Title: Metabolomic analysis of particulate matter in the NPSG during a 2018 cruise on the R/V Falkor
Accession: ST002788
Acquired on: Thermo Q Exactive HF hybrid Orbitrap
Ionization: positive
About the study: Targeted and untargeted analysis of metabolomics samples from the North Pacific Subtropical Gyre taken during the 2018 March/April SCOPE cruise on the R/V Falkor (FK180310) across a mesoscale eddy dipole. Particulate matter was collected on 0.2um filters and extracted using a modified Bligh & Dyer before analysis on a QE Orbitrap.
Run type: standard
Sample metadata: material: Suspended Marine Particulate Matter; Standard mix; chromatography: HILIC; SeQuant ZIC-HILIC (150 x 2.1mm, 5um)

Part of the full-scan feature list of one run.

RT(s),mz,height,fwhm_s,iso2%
95,277.216,5.9e4,5,-
95,131.086,5.8e4,12,-
95,434.239,5.3e4,5,-
96,193.122,2.2e5,460,-
96,324.255,1.8e5,21,-
96,367.284,1.6e5,10,-
96,406.340,1.2e5,9,-
96,365.269,1.2e5,15,-
96,269.211,1.1e5,15,-
96,309.266,1.0e5,23,-
96,325.262,9.1e4,25,-
96,295.227,8.9e4,16,-
96,308.230,7.4e4,11,-
96,323.222,7.4e4,7,-
96,352.248,7.1e4,4,-
96,405.334,6.5e4,6,-
96,284.227,6.4e4,5,-
96,375.288,6.2e4,14,-
97,321.243,2.3e5,8,-
97,422.335,1.5e5,14,-
97,269.238,1.1e5,6,-
97,325.216,9.6e4,8,-
97,235.169,7.3e4,5,-
97,304.232,6.9e4,16,-
97,122.105,6.8e4,38,-
97,291.195,6.4e4,5,-
97,223.169,6.2e4,17,-
97,279.232,5.5e4,7,-
97,297.243,5.5e4,6,-
98,289.216,8.9e4,14,-
99,277.180,1.7e5,16,-
99,323.249,1.3e5,22,-
99,249.185,8.7e4,26,-
99,383.264,8.6e4,10,-
99,318.155,8.3e4,4,-
99,249.148,6.8e4,16,-
99,317.325,6.7e4,7,-
99,299.201,6.4e4,6,-
99,117.070,5.9e4,14,-
99,226.108,5.5e4,8,-
100,103.087,9.7e4,76,-
100,136.087,7.8e4,7,-
100,151.098,5.9e4,36,-
100,211.169,5.7e4,14,-
101,522.197,2.0e5,8,-
101,295.190,1.3e5,26,-
101,337.238,1.2e5,14,-
101,267.196,6.8e4,11,-
101,505.171,5.9e4,5,-
101,108.081,5.7e4,4,-
101,163.133,5.2e4,11,-
102,272.186,1.4e5,7,-
102,357.254,1.3e5,22,-
102,338.238,1.1e5,20,-
102,356.248,1.1e5,23,-
102,339.243,1.0e5,23,-
102,232.191,8.5e4,51,-
102,316.212,7.7e4,25,-
102,548.177,7.6e4,8,-
102,374.254,7.1e4,16,-
102,329.158,6.5e4,114,-
102,271.190,6.2e4,7,-
102,175.148,5.7e4,7,-
103,260.149,1.4e5,456,-
103,269.175,9.6e4,130,-
103,175.112,8.3e4,136,-
103,293.211,7.3e4,11,-
103,411.105,6.8e4,4,-
104,371.113,2.1e5,5,-
104,406.150,1.3e5,6,-
104,325.201,7.8e4,376,-
104,408.260,5.7e4,7,-
105,572.307,1.1e5,6,-
105,110.105,5.6e4,31,-
106,378.212,1.9e5,414,-
106,360.276,1.8e5,9,-
106,343.272,1.6e5,29,-
106,341.259,1.5e5,18,-
106,394.304,1.4e5,17,-
106,223.133,1.3e5,447,-
106,376.296,1.3e5,17,-
106,421.329,1.2e5,16,-
106,393.298,1.2e5,17,-
106,400.160,1.1e5,5,-
106,163.112,1.0e5,383,-
106,359.268,9.4e4,17,-
106,311.222,8.6e4,16,-
106,361.282,8.1e4,24,-
106,340.250,7.5e4,19,-
106,221.154,7.0e4,91,-
106,337.205,6.4e4,15,-
106,382.258,6.1e4,5,-
106,299.185,6.1e4,115,-
106,193.159,6.0e4,22,-
106,476.307,1.4e5,8,-
106,241.154,1.3e5,412,-
106,392.289,1.0e5,37,-
106,205.123,8.3e4,53,-
106,71.050,5.9e4,18,-
106,281.138,5.1e4,14,-
107,355.139,6.3e4,5,-
108,357.154,1.3e5,11,-
109,432.280,2.0e5,8,-
109,637.308,7.2e4,7,-
109,139.988,4.8e4,10,-
110,670.214,9.3e4,13,-
110,241.118,7.7e4,5,-
110,159.117,7.4e4,134,-
112,73.065,8.8e4,132,-
112,136.087,5.2e4,16,-
113,267.159,1.6e5,132,-
113,344.281,1.1e5,16,-
113,327.201,7.6e4,5,-
113,107.050,6.8e4,97,-
113,90.056,4.8e4,7,-
114,380.325,1.7e5,10,-
114,345.288,1.6e5,16,-
114,424.351,7.3e4,8,-
114,186.944,5.0e4,6,-
115,172.105,9.6e4,11,-
115,191.107,8.6e4,147,-
115,281.175,6.2e4,12,-
115,304.212,5.3e4,7,-
115,390.248,5.0e4,9,-
115,309.169,4.4e4,6,-
116,283.175,1.8e5,7,-
116,140.079,6.7e4,28,-
116,108.081,5.8e4,68,-
116,308.207,5.5e4,35,-
116,126.092,5.1e4,18,-
116,163.098,4.9e4,15,-
116,396.320,8.2e4,16,-
116,376.271,6.4e4,17,-
116,105.034,5.7e4,16,-
116,294.952,5.7e4,13,-
116,209.081,5.7e4,14,-
116,115.123,4.6e4,11,-
117,244.191,2.4e5,9,-
117,149.096,1.5e5,399,-
117,161.096,1.1e5,413,-
117,192.160,7.8e4,5,-
117,96.045,4.6e4,11,-
118,554.166,1.5e5,11,-
118,143.107,8.8e4,131,-
118,212.074,5.6e4,6,-
118,103.087,5.3e4,9,-
118,157.122,5.1e4,24,-
118,85.029,4.9e4,11,-
119,256.175,1.7e5,6,-
119,105.074,5.1e4,6,-
120,190.957,2.5e5,6,-
120,149.931,1.5e5,5,-
120,147.931,1.1e5,8,-
120,279.171,9.2e4,15,-
120,228.159,6.0e4,26,-
120,195.088,5.1e4,9,-
120,105.045,4.6e4,7,-
121,271.154,1.3e5,410,-
121,224.128,6.2e4,120,-
121,346.186,6.2e4,17,-
121,265.143,5.8e4,13,-
121,286.165,5.5e4,6,-
121,271.190,5.1e4,12,-
121,227.164,4.9e4,7,-
122,366.212,1.1e5,413,-
122,337.206,5.7e4,8,-
122,243.207,5.7e4,8,-
122,259.154,4.9e4,15,-
122,138.066,4.5e4,10,-
123,385.110,9.6e4,7,-
123,172.133,9.3e4,41,-
123,168.110,8.7e4,11,-
123,304.212,5.6e4,5,-
123,212.136,4.5e4,7,-
124,169.116,6.1e4,4,-
124,115.095,5.5e4,5,-
126,212.149,7.3e4,5,-
126,212.165,6.5e4,5,-
127,230.175,6.3e4,6,-
127,313.144,6.0e4,8,-
127,438.270,5.8e4,16,-
127,117.103,5.6e4,6,-
127,234.134,2.4e5,523,-
127,241.144,2.0e5,451,-
127,520.182,1.4e5,5,-
127,269.138,1.3e5,435,-
127,127.112,9.2e4,128,-
127,173.117,9.0e4,71,-
127,221.117,7.7e4,143,-
127,338.181,7.6e4,17,-
127,192.102,6.3e4,12,-
127,110.105,6.2e4,20,-
128,322.186,2.4e5,428,-
128,218.139,2.2e5,7,-
128,210.160,2.0e5,5,-
128,276.144,1.9e5,456,-
128,380.197,1.8e5,6,-
128,263.142,1.2e5,7,-
128,273.133,1.1e5,124,-
128,265.155,9.2e4,9,-
128,210.113,8.5e4,140,-
128,417.270,8.0e4,4,-
128,362.254,7.0e4,7,-
128,318.155,6.8e4,72,-
128,244.264,6.6e4,31,-
128,289.165,6.6e4,10,-
128,331.175,6.6e4,37,-
128,225.123,6.5e4,25,-
128,197.081,6.1e4,8,-
128,71.050,5.4e4,21,-
128,281.175,4.9e4,13,-
129,243.123,2.3e5,138,-
129,225.112,2.2e5,142,-
129,357.254,2.0e5,5,-
129,181.086,2.0e5,494,-
129,217.107,1.8e5,447,-
129,209.117,1.8e5,412,-
129,213.112,1.7e5,429,-
129,207.065,1.7e5,5,-
129,340.197,1.6e5,5,-
129,202.180,1.5e5,15,-
129,151.075,1.5e5,144,-
129,261.133,1.5e5,8,-
129,283.154,1.4e5,385,-
129,255.123,1.4e5,440,-
129,286.128,1.4e5,5,-
129,302.207,1.3e5,5,-
129,352.197,1.3e5,137,-
129,198.149,1.3e5,5,-
129,187.144,1.2e5,7,-
129,229.107,1.1e5,27,-
129,245.139,1.1e5,40,-
129,147.080,1.1e5,78,-
129,354.212,1.0e5,10,-
129,199.108,9.6e4,5,-
129,412.314,9.5e4,5,-
129,234.077,9.2e4,138,-
129,398.239,9.0e4,7,-
129,332.218,9.0e4,5,-
129,203.092,8.6e4,134,-
129,113.096,8.3e4,281,-
129,242.139,7.8e4,425,-
129,275.149,7.5e4,256,-
129,285.133,7.4e4,206,-
129,301.127,7.2e4,5,-
129,450.270,6.8e4,24,-
129,332.170,6.8e4,131,-
129,214.144,6.7e4,19,-
129,231.160,6.6e4,5,-
129,434.239,6.0e4,29,-
129,283.116,5.8e4,10,-
129,193.086,5.8e4,20,-
129,394.207,5.8e4,8,-
129,120.081,5.4e4,7,-
130,167.071,2.0e5,138,-
130,264.144,1.8e5,16,-
130,257.138,1.5e5,450,-
130,306.155,1.0e5,20,-
130,143.070,9.9e4,132,-
130,207.102,9.5e4,122,-
130,259.118,9.1e4,63,-
130,83.050,8.4e4,442,-
130,196.097,7.9e4,438,-
130,96.089,7.7e4,146,-
130,274.129,7.5e4,10,-
130,272.150,6.6e4,41,-
130,281.138,6.5e4,14,-
130,277.049,6.0e4,4,-
130,317.160,4.9e4,17,-
131,155.070,2.5e5,467,-
131,247.167,2.1e5,6,-
131,187.097,1.8e5,134,-
131,227.092,1.0e5,9,-
131,300.192,8.9e4,16,-
131,220.118,8.9e4,39,-
131,202.108,8.7e4,138,-
131,246.134,8.7e4,142,-
131,315.301,8.3e4,33,-
131,418.244,6.3e4,37,-
131,198.113,5.8e4,17,-
131,288.144,5.1e4,17,-
132,151.097,1.9e5,18,-
132,168.123,8.0e4,18,-
132,167.093,7.7e4,59,-
132,115.123,6.5e4,29,-
132,84.045,6.5e4,44,-
132,193.134,6.1e4,13,-
132,129.055,5.9e4,6,-
133,110.060,1.6e5,330,-
133,173.081,1.2e5,14,-
133,226.108,7.2e4,22,-
133,151.039,5.6e4,5,-
134,188.092,6.7e4,24,-
134,162.984,6.3e4,51,-
134,125.091,5.7e4,4,-
134,83.086,5.1e4,9,-
135,102.034,9.0e4,86,-
135,105.074,7.0e4,50,-
135,163.098,6.4e4,17,-
135,135.067,5.8e4,22,-
135,128.107,5.0e4,42,-
135,137.071,4.7e4,13,-
136,111.067,1.1e5,243,-
136,149.931,7.5e4,13,-
136,115.095,5.2e4,17,-
137,182.118,1.6e5,25,-
137,140.004,1.1e5,25,-
137,200.128,8.4e4,35,-
137,418.171,7.9e4,13,-
137,153.077,7.2e4,29,-
137,236.149,6.9e4,12,-
137,101.026,6.8e4,38,-
137,263.111,6.3e4,10,-
137,244.118,6.2e4,33,-
137,257.102,5.7e4,23,-
137,126.091,5.6e4,45,-
137,214.107,5.6e4,17,-
137,85.029,4.7e4,5,-
137,236.092,1.8e5,14,-
137,194.085,1.7e5,175,-
137,250.129,1.5e5,36,-
137,354.051,1.5e5,74,-
137,228.123,1.1e5,27,-
137,241.003,1.0e5,418,-
137,239.022,9.1e4,18,-
137,313.000,8.8e4,24,-
137,142.054,8.5e4,35,-
137,155.982,8.4e4,18,-
137,218.103,8.1e4,18,-
137,297.188,7.1e4,8,-
137,184.097,6.3e4,31,-
137,90.055,5.6e4,39,-
137,158.081,5.1e4,28,-
138,197.008,1.1e5,21,-
138,269.011,6.2e4,26,-
138,111.040,6.1e4,21,-
138,138.055,5.3e4,44,-
138,182.081,4.3e4,5,-
139,114.055,6.0e4,16,-
140,401.144,6.6e4,13,-
140,128.082,6.4e4,27,-
140,163.133,4.1e4,7,-
141,225.207,1.2e5,40,-
141,237.987,7.4e4,28,-
141,156.991,7.3e4,59,-
141,180.045,6.3e4,16,-
141,106.066,6.1e4,47,-
141,193.050,4.9e4,9,-
141,126.078,4.6e4,20,-
142,199.042,7.8e4,38,-
142,234.099,6.6e4,24,-
142,159.113,5.4e4,6,-
142,137.133,4.6e4,9,-
143,357.099,6.7e4,37,-
143,147.092,4.7e4,12,-
143,157.122,4.2e4,22,-
144,373.093,2.5e5,73,-
144,158.015,7.7e4,19,-
144,120.973,7.0e4,43,-
144,235.133,4.8e4,13,-
145,143.067,7.7e4,89,-
145,232.191,5.5e4,27,-
145,390.248,4.2e4,6,-
146,116.118,1.3e5,58,-
146,224.128,5.4e4,18,-
146,119.090,5.0e4,6,-
146,281.138,4.7e4,9,-
146,329.196,4.4e4,5,-
146,165.051,4.0e4,9,-
147,167.154,5.1e4,37,-
147,243.159,4.3e4,8,-
148,183.161,4.2e4,19,-
149,251.985,1.3e5,401,-
149,101.079,5.0e4,23,-
149,257.113,5.0e4,14,-
149,394.207,4.2e4,9,-
150,404.228,4.8e4,18,-
150,71.050,4.8e4,17,-
151,102.022,7.4e4,42,-
152,105.045,4.5e4,22,-
153,127.050,1.6e5,30,-
153,269.035,8.7e4,41,-
153,399.394,3.8e4,7,-
154,163.133,5.3e4,9,-
154,227.092,4.9e4,8,-
154,183.113,4.0e4,7,-
156,141.054,5.4e4,11,-
156,294.952,4.9e4,12,-
157,79.022,8.3e4,23,-
158,314.185,6.5e4,27,-
158,186.944,5.1e4,20,-
158,227.201,4.3e4,6,-
159,70.066,8.6e4,92,-
159,168.096,8.4e4,29,-
159,271.190,5.1e4,7,-
160,189.113,4.1e4,10,-
161,267.122,4.3e4,6,-
162,110.105,5.1e4,21,-
162,154.123,5.1e4,23,-
163,239.175,2.2e5,33,-
